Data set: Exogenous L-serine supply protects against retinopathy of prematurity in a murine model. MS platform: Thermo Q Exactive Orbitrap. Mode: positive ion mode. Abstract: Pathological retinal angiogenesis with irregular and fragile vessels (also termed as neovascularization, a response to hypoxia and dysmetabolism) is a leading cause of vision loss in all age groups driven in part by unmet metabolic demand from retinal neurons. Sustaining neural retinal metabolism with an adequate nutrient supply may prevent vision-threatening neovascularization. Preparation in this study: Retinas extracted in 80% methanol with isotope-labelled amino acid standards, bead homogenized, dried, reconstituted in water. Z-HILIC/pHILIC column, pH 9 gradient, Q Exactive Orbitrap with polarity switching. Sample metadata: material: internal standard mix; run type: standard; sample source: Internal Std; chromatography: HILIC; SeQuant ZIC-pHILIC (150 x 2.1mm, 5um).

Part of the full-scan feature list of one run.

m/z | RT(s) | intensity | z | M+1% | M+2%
194.9831 | 344 | 4.5e4 | - | - | -
241.9787 | 344 | 3.3e4 | - | - | -
515.4116 | 344 | 6.5e3 | - | - | -
147.0549 | 344 | 6.2e3 | - | - | -
224.9569 | 345 | 7.6e3 | - | - | -
394.9634 | 345 | 6.8e3 | - | - | -
172.1691 | 345 | 6.6e3 | - | - | -
172.1327 | 345 | 5.9e3 | - | - | -
379.2370 | 346 | 9.1e3 | - | - | -
210.0788 | 348 | 8.3e3 | - | - | -
156.1492 | 348 | 6.2e3 | - | - | -
426.9356 | 349 | 2.8e4 | - | - | -
310.9353 | 349 | 2.4e4 | - | - | -
172.1521 | 349 | 2.3e4 | - | - | -
428.9330 | 349 | 2.0e4 | - | - | -
307.9449 | 349 | 1.4e4 | - | - | -
214.2523 | 349 | 7.5e3 | - | - | -
252.9964 | 349 | 7.3e3 | - | - | -
184.1116 | 349 | 7.1e3 | - | - | -
356.2900 | 349 | 6.2e3 | - | - | -
182.1171 | 349 | 6.2e3 | - | - | -
226.9962 | 353 | 2.8e4 | - | - | -
153.9810 | 353 | 2.3e4 | - | - | -
165.0907 | 353 | 1.1e4 | - | - | -
436.9005 | 353 | 1.1e4 | - | - | -
134.0810 | 354 | 2.9e4 | - | - | -
305.9379 | 354 | 1.3e4 | - | - | -
120.9930 | 354 | 1.2e4 | - | - | -
244.0227 | 354 | 6.9e3 | - | - | -
270.1538 | 354 | 6.9e3 | - | - | -
288.9835 | 354 | 6.6e3 | - | - | -
145.0132 | 356 | 3.4e4 | - | - | -
118.0793 | 356 | 1.6e4 | - | - | -
249.0112 | 356 | 1.2e4 | - | - | -
253.1274 | 356 | 1.2e4 | - | - | -
122.1055 | 356 | 8.3e3 | - | - | -
244.0164 | 357 | 4.9e4 | - | - | -
246.0191 | 357 | 4.4e4 | 1 | 17 | 18
267.0016 | 357 | 4.2e4 | - | - | -
438.8986 | 357 | 9.6e3 | - | - | -
182.0807 | 357 | 8.3e3 | - | - | -
318.9379 | 357 | 7.6e3 | - | - | -
96.0812 | 357 | 7.1e3 | - | - | -
412.8892 | 357 | 6.2e3 | - | - | -
150.0263 | 357 | 6.2e3 | - | - | -
387.1358 | 357 | 5.9e3 | - | - | -
241.1039 | 358 | 4.7e4 | - | - | -
257.9544 | 358 | 1.5e4 | - | - | -
244.9521 | 358 | 1.4e4 | - | - | -
187.1436 | 358 | 6.8e3 | - | - | -
282.9755 | 358 | 6.7e3 | - | - | -
183.1011 | 360 | 5.3e4 | 1 | 13 | -
112.0620 | 360 | 7.5e3 | - | - | -
151.9653 | 360 | 7.1e3 | - | - | -
124.0757 | 360 | 6.5e3 | - | - | -
150.0546 | 360 | 5.9e3 | - | - | -
246.0122 | 361 | 8.0e3 | - | - | -
119.9701 | 361 | 6.5e3 | - | - | -
313.2728 | 364 | 6.7e3 | - | - | -
144.9273 | 364 | 6.1e3 | - | - | -
180.1014 | 365 | 8.6e3 | - | - | -
177.0572 | 365 | 8.5e3 | - | - | -
172.1691 | 366 | 6.9e3 | - | - | -
213.1592 | 366 | 5.9e3 | - | - | -
124.0393 | 367 | 2.8e4 | - | - | -
117.0656 | 367 | 2.4e4 | - | - | -
267.1080 | 367 | 1.1e4 | - | - | -
137.0707 | 367 | 9.2e3 | - | - | -
131.0814 | 369 | 1.3e4 | - | - | -
173.0804 | 369 | 6.5e3 | - | - | -
175.1186 | 369 | 6.5e3 | - | - | -
99.0444 | 369 | 6.3e3 | - | - | -
212.1638 | 369 | 6.1e3 | - | - | -
128.0818 | 370 | 3.5e4 | - | - | -
123.0666 | 370 | 2.7e4 | - | - | -
156.0765 | 370 | 2.5e4 | - | - | -
99.0669 | 370 | 2.3e4 | - | - | -
153.0767 | 370 | 2.2e4 | - | - | -
163.0976 | 370 | 2.1e4 | - | - | -
167.0923 | 370 | 2.1e4 | - | - | -
93.0452 | 370 | 1.7e4 | - | - | -
165.0768 | 370 | 1.6e4 | - | - | -
127.0614 | 370 | 1.4e4 | - | - | -
142.0974 | 370 | 1.3e4 | - | - | -
150.1023 | 370 | 1.3e4 | - | - | -
175.0974 | 370 | 1.2e4 | - | - | -
126.1025 | 370 | 1.2e4 | - | - | -
150.0659 | 370 | 1.1e4 | - | - | -
115.0503 | 370 | 1.1e4 | - | - | -
191.0728 | 370 | 1.1e4 | - | - | -
147.0761 | 370 | 1.0e4 | - | - | -
187.0034 | 370 | 9.3e3 | - | - | -
142.0497 | 370 | 7.0e3 | - | - | -
117.1056 | 370 | 6.1e3 | - | - | -
133.0623 | 370 | 5.9e3 | - | - | -
397.9149 | 371 | 6.3e3 | - | - | -
138.1276 | 373 | 2.1e4 | - | - | -
185.1168 | 373 | 6.7e3 | - | - | -
385.1774 | 374 | 9.3e3 | - | - | -
157.0856 | 374 | 7.0e3 | - | - | -
191.1320 | 374 | 6.9e3 | - | - | -
331.0631 | 375 | 2.1e4 | - | - | -
78.3386 | 375 | 7.3e3 | - | - | -
246.0606 | 377 | 6.7e3 | - | - | -
150.0264 | 377 | 6.4e3 | - | - | -
83.0497 | 378 | 6.1e3 | - | - | -
307.0267 | 379 | 5.7e4 | - | - | -
191.1101 | 379 | 1.6e4 | - | - | -
209.1014 | 379 | 1.5e4 | - | - | -
474.8926 | 379 | 1.2e4 | - | - | -
224.0479 | 379 | 8.8e3 | - | - | -
323.1624 | 379 | 7.0e3 | - | - | -
395.9189 | 379 | 6.7e3 | - | - | -
345.0967 | 381 | 9.4e3 | - | - | -
265.0338 | 381 | 6.3e3 | - | - | -
189.0365 | 381 | 5.9e3 | - | - | -
258.2696 | 381 | 5.9e3 | - | - | -
183.0759 | 382 | 1.0e4 | - | - | -
174.1121 | 382 | 7.2e3 | - | - | -
121.1013 | 382 | 6.2e3 | - | - | -
105.9536 | 383 | 5.7e4 | - | - | -
199.9847 | 383 | 1.2e4 | - | - | -
113.0540 | 383 | 1.1e4 | - | - | -
140.9855 | 383 | 8.4e3 | - | - | -
429.0111 | 383 | 7.6e3 | - | - | -
373.1200 | 383 | 6.0e3 | - | - | -
144.9507 | 385 | 3.6e4 | - | - | -
191.0539 | 385 | 1.9e4 | - | - | -
243.0833 | 386 | 1.7e4 | - | - | -
282.0469 | 386 | 1.5e4 | - | - | -
218.9358 | 386 | 6.0e3 | - | - | -
145.0140 | 387 | 3.6e4 | - | - | -
114.0551 | 387 | 2.2e4 | - | - | -
123.1168 | 387 | 6.2e3 | - | - | -
141.0292 | 387 | 6.1e3 | - | - | -
128.9534 | 389 | 1.5e4 | - | - | -
343.1306 | 389 | 8.2e3 | - | - | -
229.1541 | 389 | 6.8e3 | - | - | -
421.3345 | 389 | 6.4e3 | - | - | -
323.0006 | 390 | 1.4e4 | - | - | -
128.0706 | 391 | 3.2e4 | - | - | -
365.0475 | 391 | 2.2e4 | - | - | -
192.8872 | 391 | 2.1e4 | - | - | -
359.0245 | 391 | 1.2e4 | - | - | -
276.1070 | 391 | 6.6e3 | - | - | -
158.0808 | 391 | 6.0e3 | - | - | -
342.9743 | 393 | 8.8e3 | - | - | -
341.0143 | 393 | 7.8e3 | - | - | -
121.0316 | 394 | 1.1e4 | - | - | -
111.1170 | 394 | 8.0e3 | - | - | -
316.2838 | 394 | 6.3e3 | - | - | -
74.0854 | 395 | 1.2e4 | - | - | -
203.0909 | 395 | 7.9e3 | - | - | -
128.0818 | 397 | 5.4e4 | - | - | -
89.0714 | 397 | 5.3e4 | - | - | -
154.0970 | 397 | 4.3e4 | - | - | -
156.0764 | 397 | 4.1e4 | - | - | -
115.0867 | 397 | 4.0e4 | - | - | -
89.0350 | 397 | 3.9e4 | - | - | -
170.0919 | 397 | 3.9e4 | - | - | -
116.0819 | 397 | 3.7e4 | - | - | -
131.0813 | 397 | 3.3e4 | - | - | -
147.0760 | 397 | 1.4e4 | - | - | -
150.0580 | 398 | 7.8e3 | - | - | -
131.1560 | 400 | 1.9e4 | - | - | -
144.9500 | 401 | 3.7e4 | - | - | -
145.0969 | 401 | 2.5e4 | - | - | -
145.1332 | 401 | 5.9e3 | - | - | -
130.1864 | 402 | 4.6e4 | - | - | -
99.0669 | 404 | 5.7e4 | - | - | -
163.0974 | 404 | 5.6e4 | - | - | -
139.1228 | 404 | 5.4e4 | - | - | -
131.0813 | 404 | 5.2e4 | - | - | -
153.0766 | 404 | 5.1e4 | - | - | -
108.0558 | 404 | 4.3e4 | - | - | -
115.0867 | 404 | 4.1e4 | - | - | -
193.1077 | 404 | 4.0e4 | - | - | -
138.1023 | 404 | 4.0e4 | - | - | -
148.0865 | 404 | 3.9e4 | - | - | -
134.0711 | 404 | 3.9e4 | - | - | -
168.1127 | 404 | 3.7e4 | - | - | -
96.0560 | 404 | 3.5e4 | - | - | -
141.0655 | 404 | 3.4e4 | - | - | -
150.1021 | 404 | 3.4e4 | - | - | -
143.0813 | 404 | 3.0e4 | - | - | -
99.0920 | 404 | 3.0e4 | - | - | -
195.0871 | 404 | 2.9e4 | - | - | -
184.1075 | 404 | 2.8e4 | - | - | -
139.0863 | 404 | 2.8e4 | - | - | -
164.0814 | 404 | 2.7e4 | - | - | -
135.0663 | 404 | 2.6e4 | - | - | -
155.0811 | 404 | 2.3e4 | - | - | -
139.0613 | 404 | 2.2e4 | - | - | -
208.1180 | 404 | 2.0e4 | - | - | -
107.0606 | 404 | 1.9e4 | - | - | -
187.0033 | 404 | 1.8e4 | - | - | -
198.1232 | 404 | 1.0e4 | - | - | -
132.0653 | 404 | 1.0e4 | - | - | -
143.1176 | 404 | 7.8e3 | - | - | -
127.1229 | 404 | 7.7e3 | - | - | -
108.0810 | 404 | 7.2e3 | - | - | -
144.1017 | 404 | 6.6e3 | - | - | -
146.1171 | 404 | 6.5e3 | - | - | -
258.9749 | 405 | 1.3e4 | - | - | -
150.0546 | 405 | 1.1e4 | - | - | -
274.9308 | 406 | 8.8e3 | - | - | -
210.8982 | 406 | 7.7e3 | - | - | -
78.3380 | 406 | 7.5e3 | - | - | -
351.0704 | 406 | 7.1e3 | - | - | -
221.7311 | 406 | 6.3e3 | - | - | -
148.0389 | 406 | 6.2e3 | - | - | -
352.9081 | 409 | 8.9e3 | - | - | -
135.1166 | 409 | 7.7e3 | - | - | -
125.0960 | 409 | 7.3e3 | - | - | -
200.0078 | 409 | 7.2e3 | - | - | -
184.0600 | 409 | 6.9e3 | - | - | -
314.2680 | 409 | 6.2e3 | - | - | -
142.0861 | 410 | 1.4e4 | - | - | -
190.1285 | 410 | 1.3e4 | - | - | -
264.0365 | 410 | 9.0e3 | - | - | -
244.0921 | 410 | 8.3e3 | - | - | -
145.0133 | 412 | 3.7e4 | - | - | -
316.9778 | 412 | 3.0e4 | - | - | -
311.0937 | 412 | 2.3e4 | - | - | -
166.0495 | 412 | 7.3e3 | - | - | -
152.9481 | 412 | 6.3e3 | - | - | -
188.0314 | 413 | 8.1e3 | - | - | -
212.8964 | 413 | 6.8e3 | - | - | -
150.0263 | 413 | 6.5e3 | - | - | -
89.0350 | 414 | 5.7e4 | - | - | -
170.0920 | 414 | 5.1e4 | - | - | -
129.0658 | 414 | 4.0e4 | - | - | -
123.0665 | 414 | 4.0e4 | - | - | -
151.0975 | 414 | 3.8e4 | - | - | -
142.0973 | 414 | 3.4e4 | - | - | -
153.0767 | 414 | 3.4e4 | - | - | -
100.0396 | 414 | 3.4e4 | - | - | -
133.0612 | 414 | 2.7e4 | - | - | -
147.0760 | 414 | 2.5e4 | - | - | -
115.0503 | 414 | 2.5e4 | - | - | -
143.0813 | 414 | 2.3e4 | - | - | -
165.0758 | 414 | 2.3e4 | - | - | -
193.1078 | 414 | 2.2e4 | - | - | -
138.1023 | 414 | 2.2e4 | - | - | -
174.0869 | 414 | 1.5e4 | - | - | -
141.1020 | 414 | 1.3e4 | - | - | -
90.0554 | 414 | 1.1e4 | - | - | -
74.1085 | 414 | 1.1e4 | - | - | -
69.0453 | 414 | 1.1e4 | - | - | -
134.1173 | 414 | 7.1e3 | - | - | -
350.0775 | 416 | 9.7e3 | - | - | -
278.9023 | 416 | 9.5e3 | - | - | -
136.0755 | 416 | 7.0e3 | - | - | -
420.3180 | 416 | 6.6e3 | - | - | -
185.1168 | 416 | 6.3e3 | - | - | -
396.9151 | 417 | 2.3e4 | - | - | -
213.0727 | 417 | 8.6e3 | - | - | -
230.0492 | 418 | 2.1e4 | - | - | -
123.0793 | 418 | 6.1e3 | - | - | -
78.9562 | 418 | 6.0e3 | - | - | -
105.9536 | 420 | 5.3e4 | - | - | -
137.0819 | 421 | 4.6e4 | - | - | -
128.0818 | 421 | 2.6e4 | - | - | -
150.0659 | 421 | 1.2e4 | - | - | -
145.0969 | 421 | 1.1e4 | - | - | -
107.0858 | 422 | 6.9e3 | - | - | -
220.9901 | 424 | 1.1e4 | - | - | -
631.8028 | 424 | 1.1e4 | - | - | -
231.0653 | 424 | 7.4e3 | - | - | -
127.0753 | 424 | 6.2e3 | - | - | -
146.9486 | 425 | 1.2e4 | - | - | -
158.0960 | 425 | 7.7e3 | - | - | -
251.0314 | 425 | 6.5e3 | - | - | -
165.0594 | 425 | 6.4e3 | - | - | -
105.9535 | 426 | 5.3e4 | - | - | -
219.8985 | 426 | 1.1e4 | - | - | -
144.9273 | 426 | 9.6e3 | - | - | -
343.1303 | 426 | 6.6e3 | - | - | -
123.0845 | 428 | 5.6e4 | - | - | -
137.0456 | 428 | 1.7e4 | - | - | -
183.0758 | 428 | 1.4e4 | - | - | -
242.9720 | 428 | 1.1e4 | - | - | -
161.0957 | 428 | 9.0e3 | - | - | -
292.0740 | 428 | 6.5e3 | - | - | -
308.0261 | 429 | 6.9e3 | - | - | -
122.1053 | 430 | 1.8e4 | - | - | -
322.8466 | 430 | 8.9e3 | - | - | -
292.0700 | 430 | 7.0e3 | - | - | -
147.0549 | 430 | 5.9e3 | - | - | -
129.1305 | 432 | 5.7e4 | - | - | -
176.1543 | 432 | 5.1e4 | - | - | -
172.0420 | 432 | 9.6e3 | - | - | -
140.0339 | 432 | 9.4e3 | - | - | -
133.1051 | 432 | 9.2e3 | - | - | -
244.1900 | 432 | 7.3e3 | - | - | -
150.0786 | 433 | 2.1e4 | - | - | -
211.0706 | 433 | 1.5e4 | - | - | -
154.0859 | 433 | 1.1e4 | - | - | -
200.1275 | 433 | 6.9e3 | - | - | -
189.0401 | 433 | 6.2e3 | - | - | -
83.0608 | 434 | 5.2e4 | - | - | -
153.1343 | 434 | 1.2e4 | - | - | -
219.0732 | 434 | 9.8e3 | - | - | -
88.4361 | 434 | 7.6e3 | - | - | -
323.1624 | 434 | 6.1e3 | - | - | -
84.4312 | 436 | 1.1e4 | - | - | -
175.1512 | 436 | 1.1e4 | - | - | -
135.0876 | 436 | 1.0e4 | - | - | -
118.0320 | 436 | 9.2e3 | - | - | -
142.0497 | 436 | 8.0e3 | - | - | -
173.1094 | 436 | 7.0e3 | - | - | -
309.2262 | 436 | 6.2e3 | - | - | -
198.0947 | 437 | 3.9e4 | - | - | -
120.0808 | 437 | 3.2e4 | - | - | -
111.1028 | 437 | 1.5e4 | - | - | -
139.0756 | 437 | 1.3e4 | - | - | -
242.1046 | 437 | 1.1e4 | - | - | -
751.5644 | 437 | 9.7e3 | - | - | -
128.1279 | 437 | 8.4e3 | - | - | -
175.4716 | 437 | 7.8e3 | - | - | -
100.6208 | 437 | 7.7e3 | - | - | -
128.7019 | 437 | 7.5e3 | - | - | -
214.0686 | 437 | 6.5e3 | - | - | -
172.1692 | 437 | 6.5e3 | - | - | -
73.0653 | 437 | 6.2e3 | - | - | -
127.0980 | 438 | 3.0e4 | - | - | -
166.0858 | 438 | 3.0e4 | - | - | -
199.1157 | 438 | 2.7e4 | - | - | -
110.0734 | 438 | 2.6e4 | - | - | -
100.0936 | 438 | 2.2e4 | - | - | -
85.0762 | 438 | 1.9e4 | - | - | -
78.3382 | 438 | 9.5e3 | - | - | -
255.0860 | 438 | 9.1e3 | - | - | -
573.6448 | 438 | 8.3e3 | - | - | -
69.8760 | 438 | 8.1e3 | - | - | -
184.1115 | 438 | 8.0e3 | - | - | -
88.4368 | 438 | 8.0e3 | - | - | -
133.9625 | 438 | 8.0e3 | - | - | -
175.1524 | 438 | 7.9e3 | - | - | -
462.0406 | 438 | 6.9e3 | - | - | -
174.1064 | 440 | 3.6e4 | - | - | -
101.0712 | 440 | 3.0e4 | - | - | -
122.0567 | 440 | 2.0e4 | - | - | -
127.0889 | 440 | 1.6e4 | - | - | -
204.0431 | 440 | 1.3e4 | - | - | -
84.4306 | 440 | 1.2e4 | - | - | -
416.1605 | 440 | 1.0e4 | - | - | -
211.1045 | 440 | 8.3e3 | - | - | -
157.2207 | 440 | 7.7e3 | - | - | -
279.0608 | 440 | 7.2e3 | - | - | -
105.9535 | 441 | 5.6e4 | - | - | -
236.0504 | 441 | 1.9e4 | - | - | -
157.0860 | 441 | 1.4e4 | - | - | -
343.1740 | 441 | 1.3e4 | - | - | -
78.3386 | 441 | 1.3e4 | - | - | -
157.1695 | 441 | 1.2e4 | - | - | -
187.1069 | 441 | 9.8e3 | - | - | -
253.0865 | 441 | 9.7e3 | - | - | -
200.0731 | 441 | 9.2e3 | - | - | -
127.1042 | 441 | 9.1e3 | - | - | -
175.4727 | 441 | 8.8e3 | - | - | -
150.0546 | 441 | 8.8e3 | - | - | -
176.7568 | 441 | 7.9e3 | - | - | -
174.1125 | 441 | 7.8e3 | - | - | -
133.0758 | 441 | 7.1e3 | - | - | -
147.0840 | 441 | 6.6e3 | - | - | -
115.5095 | 441 | 6.2e3 | - | - | -
628.8850 | 441 | 6.2e3 | - | - | -
78.3075 | 441 | 6.1e3 | - | - | -
212.1637 | 441 | 6.0e3 | - | - | -
129.5087 | 441 | 5.9e3 | - | - | -
150.0789 | 442 | 3.6e4 | - | - | -
100.6216 | 442 | 7.3e3 | - | - | -
221.7312 | 442 | 7.3e3 | - | - | -
113.0968 | 444 | 1.8e4 | - | - | -
276.1069 | 444 | 7.1e3 | - | - | -
115.5088 | 444 | 6.6e3 | - | - | -
210.8980 | 444 | 6.5e3 | - | - | -
74.1084 | 444 | 6.4e3 | - | - | -
221.7336 | 444 | 6.3e3 | - | - | -
83.0608 | 445 | 4.9e4 | - | - | -
111.1018 | 445 | 1.0e4 | - | - | -
169.1331 | 445 | 9.5e3 | - | - | -
141.0907 | 445 | 6.3e3 | - | - | -
105.9535 | 446 | 5.0e4 | - | - | -
83.0497 | 446 | 2.3e4 | - | - | -
71.0497 | 446 | 1.7e4 | - | - | -
170.1535 | 446 | 8.3e3 | - | - | -
69.8757 | 446 | 7.2e3 | - | - | -
140.0703 | 446 | 6.9e3 | - | - | -
101.0600 | 448 | 2.5e4 | - | - | -
73.0654 | 448 | 6.9e3 | - | - | -
119.0703 | 449 | 3.8e4 | - | - | -
279.0862 | 449 | 1.4e4 | - | - | -
244.0921 | 449 | 7.4e3 | - | - | -
159.0624 | 450 | 5.6e4 | - | - | -
144.9500 | 450 | 4.0e4 | - | - | -
247.1658 | 450 | 1.1e4 | - | - | -
87.0557 | 452 | 4.9e4 | - | - | -
113.0711 | 452 | 4.0e4 | - | - | -
